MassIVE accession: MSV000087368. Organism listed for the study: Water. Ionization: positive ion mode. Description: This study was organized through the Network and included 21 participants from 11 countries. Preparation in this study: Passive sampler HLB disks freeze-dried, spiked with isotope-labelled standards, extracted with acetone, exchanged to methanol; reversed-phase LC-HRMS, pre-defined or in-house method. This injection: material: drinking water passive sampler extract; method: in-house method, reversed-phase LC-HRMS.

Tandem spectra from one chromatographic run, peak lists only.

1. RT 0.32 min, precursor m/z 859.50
**+++ >30%** 90.977	80.947
**++ 10-30%** 792.601	790.614	790.603	732.663	732.655	732.649	732.644	732.633	716.657	710.657	648.680	226.952	216.923	158.966	82.944

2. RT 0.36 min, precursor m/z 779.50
**+++ >30%** 732.660	732.652	732.641	732.630	710.665	648.667	590.728	590.721	590.714	590.706	164.920	107.967	80.948
**++ 10-30%** 688.681	568.723	448.781

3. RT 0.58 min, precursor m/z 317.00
**+++ >30%** 98.984
**++ 10-30%** 174.993
**+ <10%** 215.024	176.991	174.997	153.070	77.038

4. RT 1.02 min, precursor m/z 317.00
**+++ >30%** 98.984
**+ <10%** 176.986	175.000	174.994	174.990	153.068	73.048	59.030

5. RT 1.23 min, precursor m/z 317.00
**+++ >30%** 98.986	98.984
**++ 10-30%** 174.995	174.994	174.993	174.991	174.990	98.988	98.982
**+ <10%** 215.024	176.991	176.985	174.998	174.989	73.047	59.030

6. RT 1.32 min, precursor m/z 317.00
**+++ >30%** 98.984
**++ 10-30%** 174.991	98.990
**+ <10%** 253.001	251.048	216.030	215.029	215.026	176.987	174.994	164.872	152.060	151.054

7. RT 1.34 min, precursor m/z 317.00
**+++ >30%** 98.984
**+ <10%** 176.988	174.996	174.991	59.031

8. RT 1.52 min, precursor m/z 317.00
**+++ >30%** 98.986	98.984
**++ 10-30%** 174.993	98.989	98.982	59.031
**+ <10%** 174.996	174.994	152.062	143.003	112.973	111.957	91.055	81.070	80.972	77.040	77.035	73.048	69.034	59.034	57.069	55.017

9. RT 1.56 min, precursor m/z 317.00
**+++ >30%** 98.986	98.984
**++ 10-30%** 143.001	98.982
**+ <10%** 214.918	174.993	174.992	171.013	171.011	154.078	153.070	153.066	143.000	135.081	110.058	77.015	73.046	71.047	59.039	59.032	59.030	57.072

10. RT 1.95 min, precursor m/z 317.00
**+++ >30%** 98.986	98.984
**++ 10-30%** 174.995	174.991	98.988	98.982
**+ <10%** 251.046	215.024	176.991	176.988	174.994	174.993	174.990	174.989

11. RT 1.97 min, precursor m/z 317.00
**+++ >30%** 98.986	98.984
**++ 10-30%** 215.031	174.990	98.988	98.982
**+ <10%** 289.848	215.026	174.996	173.092	171.010	164.873	152.066	152.063	152.062	152.061	152.059	118.899	77.038	73.047	59.032	59.029

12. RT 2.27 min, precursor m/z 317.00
**+++ >30%** 98.986	98.984
**++ 10-30%** 174.993	98.990	98.988	98.982
**+ <10%** 251.044	215.030	215.029	215.026	215.021	174.995	174.994	174.991	174.990	174.989	174.987	168.056	153.070	152.062	152.060	59.032

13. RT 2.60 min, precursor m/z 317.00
**+++ >30%** 98.984
**++ 10-30%** 174.992
**+ <10%** 290.853	251.045	250.999	233.036	231.100	215.026	176.991	174.987	162.091	153.069	152.063	122.061	59.031

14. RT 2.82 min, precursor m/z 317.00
**+++ >30%** 98.986	98.984	98.982
**++ 10-30%** 98.988
**+ <10%** 215.028	174.993	174.990	174.989

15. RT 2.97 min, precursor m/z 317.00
**+++ >30%** 98.986	98.984
**++ 10-30%** 174.991	98.988	98.982
**+ <10%** 251.046	233.037	233.035	215.024	174.998	174.995	174.994	174.990	153.067	152.062	73.047

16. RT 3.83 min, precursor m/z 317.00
**+++ >30%** 98.984
**++ 10-30%** 174.996	174.992
**+ <10%** 221.086	216.102	215.023	176.988	175.005	159.078	152.063

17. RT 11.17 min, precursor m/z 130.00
**+++ >30%** 115.055	91.055	77.039	75.025	59.031	56.942	55.055	51.022
**++ 10-30%** 128.064	97.968	80.974	79.054	72.936	65.039	55.934

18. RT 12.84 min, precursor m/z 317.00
**+++ >30%** 98.987	98.985	98.983
**+ <10%** 174.995	174.994	174.993	174.991	174.990	173.134	171.116	157.102	153.071	152.062	145.100	131.086	121.100	119.087	119.083	109.104	109.066	107.087	95.086

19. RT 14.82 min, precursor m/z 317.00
**+++ >30%** 98.986	98.984
**++ 10-30%** 98.988	98.982
**+ <10%** 174.995	174.994	174.991	174.990

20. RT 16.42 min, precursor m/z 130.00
**+++ >30%** 56.942
**++ 10-30%** 100.931	77.037	72.937	55.934
**+ <10%** 97.969	91.055	84.961	79.055	65.038	58.943	57.935	55.053	54.946	51.022

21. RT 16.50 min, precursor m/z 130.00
**+++ >30%** 56.942	55.934
**++ 10-30%** 97.968	77.037	72.937	65.039	57.935	55.053
**+ <10%** 100.930	91.055	79.053	59.032	58.942	58.065	54.947

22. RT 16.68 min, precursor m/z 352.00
**+++ >30%** 75.026
**++ 10-30%** 339.275	339.271	339.265	323.279	73.048	59.032	57.069
**+ <10%** 341.098	340.275	327.079	323.276	321.261	321.257	127.095	113.078	103.075	99.062	95.085	81.069	77.022	69.069

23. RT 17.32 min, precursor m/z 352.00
**+++ >30%** 339.274	339.271	323.275	75.026	73.047	59.031
**++ 10-30%** 341.096	341.091	339.265	323.283	321.262	311.317	311.314	311.310	127.092	103.077	99.064	95.085	87.061	69.070	57.069

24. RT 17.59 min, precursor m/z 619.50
**+++ >30%** 617.393	602.467	601.463	601.458	601.451	85.101	71.085	57.069
**++ 10-30%** 551.281	491.241

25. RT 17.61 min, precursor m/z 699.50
**+++ >30%** 662.935	662.430	85.102	85.100	71.085	57.071	57.069
**++ 10-30%** 685.511	669.443	663.437	663.429	662.433	631.399	631.394	475.254	129.066	71.087

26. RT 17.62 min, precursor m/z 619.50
**+++ >30%** 617.389	603.457	602.465	601.473	601.461	601.456	601.423	446.275	85.101	71.086	57.069
**++ 10-30%** 602.455	475.252	352.251	334.240	72.089

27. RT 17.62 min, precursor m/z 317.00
**+++ >30%** 98.984	75.026
**++ 10-30%** 163.040	163.038	149.023	59.031
**+ <10%** 174.994	174.990	163.044	73.048	57.071

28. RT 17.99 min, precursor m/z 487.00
**+++ >30%** 483.354	483.350	483.343	483.339
**++ 10-30%** 484.358	484.351	483.359	283.175	133.087
**+ <10%** 485.364	484.380	483.220	177.113	123.119	89.060	83.086	57.069

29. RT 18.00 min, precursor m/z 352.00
**+++ >30%** 99.062	73.046	59.031
**++ 10-30%** 311.311	127.093	87.062	85.046	75.026
**+ <10%** 312.314	311.320	97.101	83.084	57.069

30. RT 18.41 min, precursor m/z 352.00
**+++ >30%** 99.062	73.046	59.030
**++ 10-30%** 311.313	127.093	87.062	85.045	75.026
**+ <10%** 312.313	115.092	113.078	111.116	101.078	97.100	83.086	69.070	60.030	57.069

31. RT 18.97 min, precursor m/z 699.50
**+++ >30%** 664.457	663.468	663.458	663.453	663.445	607.404	607.397	607.389	551.341	551.334	551.329	551.320	496.272	495.266
**++ 10-30%** 664.449	608.393	552.326

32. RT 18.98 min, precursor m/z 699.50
**+++ >30%** 664.454	663.455	663.447	663.442	607.396	607.391	551.339	551.334	551.327	495.266
**++ 10-30%** 664.462	608.393	607.406	552.329	495.272

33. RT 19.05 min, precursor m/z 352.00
**+++ >30%** 99.062	73.047	59.031
**++ 10-30%** 312.314	311.311	127.093	87.062	85.047
**+ <10%** 241.233	143.124	129.108	113.078	111.116	97.100	83.085	69.071	60.031

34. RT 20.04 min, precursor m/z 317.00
**+++ >30%** 98.985	73.047	59.031
**++ 10-30%** 99.062
**+ <10%** 311.314	311.307	174.990	127.093	113.078	87.062	75.026	69.070	60.034	60.031	57.069

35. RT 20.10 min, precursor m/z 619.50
**+++ >30%** 311.311	133.048	119.035	99.061	73.047	59.031

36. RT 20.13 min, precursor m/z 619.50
**+++ >30%** 617.515	311.316	311.309	133.049	119.038	111.116	59.031

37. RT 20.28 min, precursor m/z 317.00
**+++ >30%** 98.984	73.047	59.031
**++ 10-30%** 99.062	57.069
**+ <10%** 311.310	176.988	174.991	127.092	113.078	87.063	81.069	75.025	69.071	60.032

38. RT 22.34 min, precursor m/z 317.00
**+++ >30%** 98.985
**++ 10-30%** 215.027	75.025
**+ <10%** 251.048	176.988	174.994	174.991	164.874	153.069	90.975	75.030	57.070

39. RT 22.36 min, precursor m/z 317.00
**+++ >30%** 98.987	98.984	98.982
**+ <10%** 251.001	178.891	174.997	174.994	174.991	174.990	146.918

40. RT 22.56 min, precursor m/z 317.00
**+++ >30%** 98.987	98.984	98.982
**++ 10-30%** 174.994	174.989	98.992	98.980
**+ <10%** 176.992	174.995	174.990	174.987	164.871	152.063	80.947	77.015	75.028	75.027	75.025	71.093	69.070	57.069	55.054

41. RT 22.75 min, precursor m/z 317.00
**+++ >30%** 98.986	98.984
**++ 10-30%** 174.991	174.990	98.988	98.982
**+ <10%** 250.996	215.027	176.990	176.987	174.998	174.994	174.993	153.069	152.060	135.003	75.027

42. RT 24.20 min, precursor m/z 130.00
**+++ >30%** 72.936	56.942	55.934
**++ 10-30%** 100.932	97.966	91.054	80.974	79.055	78.985	77.037	75.027	71.929	65.038	62.989	62.982	60.986	55.054	54.947	51.022

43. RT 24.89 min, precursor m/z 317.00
**+++ >30%** 98.986	98.983
**++ 10-30%** 98.981
**+ <10%** 278.905	176.988	174.994	174.992	174.991	174.990	174.987	75.025	73.046	59.031

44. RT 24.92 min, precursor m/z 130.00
**+++ >30%** 72.937	56.941	55.934
**++ 10-30%** 100.932	91.054	90.903	89.939	84.959	80.973	78.986	77.039	71.929	65.039	55.053	51.023
**+ <10%** 72.945
